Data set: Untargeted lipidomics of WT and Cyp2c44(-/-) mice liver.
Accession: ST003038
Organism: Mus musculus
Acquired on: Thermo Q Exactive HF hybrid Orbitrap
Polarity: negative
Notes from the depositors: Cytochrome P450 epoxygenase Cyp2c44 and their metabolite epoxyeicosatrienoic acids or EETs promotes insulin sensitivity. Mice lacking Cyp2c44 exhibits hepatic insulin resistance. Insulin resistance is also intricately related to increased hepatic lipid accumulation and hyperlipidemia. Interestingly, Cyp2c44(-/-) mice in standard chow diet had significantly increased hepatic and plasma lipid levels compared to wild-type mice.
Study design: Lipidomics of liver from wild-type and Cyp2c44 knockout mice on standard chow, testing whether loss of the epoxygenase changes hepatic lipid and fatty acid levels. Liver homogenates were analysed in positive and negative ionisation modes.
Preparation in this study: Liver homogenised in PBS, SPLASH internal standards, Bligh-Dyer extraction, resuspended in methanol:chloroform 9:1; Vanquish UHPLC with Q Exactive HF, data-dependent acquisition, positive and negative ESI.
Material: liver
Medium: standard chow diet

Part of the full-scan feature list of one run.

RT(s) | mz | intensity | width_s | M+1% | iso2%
422 | 665.4270 | 8.1e5 | 16 | - | -
422 | 836.5095 | 7.5e5 | 12 | 44 | -
422 | 389.1828 | 5.1e5 | 17 | - | -
422 | 367.3219 | 4.7e5 | 6 | - | -
422 | 229.1083 | 4.4e5 | 16 | - | -
422 | 391.1985 | 4.3e5 | 14 | - | -
422 | 433.2091 | 3.9e5 | 12 | - | -
422 | 575.4681 | 3.4e5 | 6 | - | -
422 | 333.1199 | 3.1e5 | 10 | - | -
422 | 479.3369 | 3.1e5 | 6 | - | -
422 | 633.5108 | 2.7e5 | 10 | - | -
422 | 341.1251 | 2.2e5 | 15 | - | -
422 | 685.5238 | 2.1e5 | 5 | - | -
422 | 669.4585 | 2.0e5 | 4 | - | -
422 | 421.2093 | 1.7e5 | 5 | - | -
423 | 447.3333 | 1.0e6 | 4 | - | -
423 | 664.3815 | 8.1e5 | 4 | - | -
424 | 488.3418 | 1.1e6 | 4 | - | -
424 | 854.5195 | 7.9e5 | 20 | - | -
424 | 802.4921 | 6.9e5 | 4 | - | -
424 | 649.4315 | 6.5e5 | 9 | 43 | -
424 | 419.1931 | 6.5e5 | 10 | - | -
424 | 509.3298 | 5.0e5 | 4 | - | -
424 | 683.4386 | 4.8e5 | 9 | - | -
424 | 746.4979 | 4.1e5 | 9 | - | -
424 | 792.4825 | 3.8e5 | 13 | - | -
424 | 347.1357 | 3.4e5 | 18 | - | -
424 | 463.2197 | 2.9e5 | 12 | - | -
424 | 652.4514 | 2.8e5 | 5 | - | -
424 | 653.3725 | 2.5e5 | 5 | - | -
424 | 475.2557 | 1.9e5 | 7 | - | -
426 | 497.4585 | 1.2e6 | 6 | 40 | -
426 | 525.4537 | 1.1e6 | 6 | - | -
426 | 565.4833 | 1.1e6 | 6 | - | -
426 | 319.2648 | 1.1e6 | 4 | - | -
426 | 828.5023 | 7.4e5 | 12 | 46 | -
426 | 772.5137 | 5.0e5 | 10 | - | -
426 | 663.4124 | 4.9e5 | 10 | 54 | -
426 | 662.4225 | 4.9e5 | 4 | - | -
426 | 770.4981 | 4.8e5 | 7 | - | -
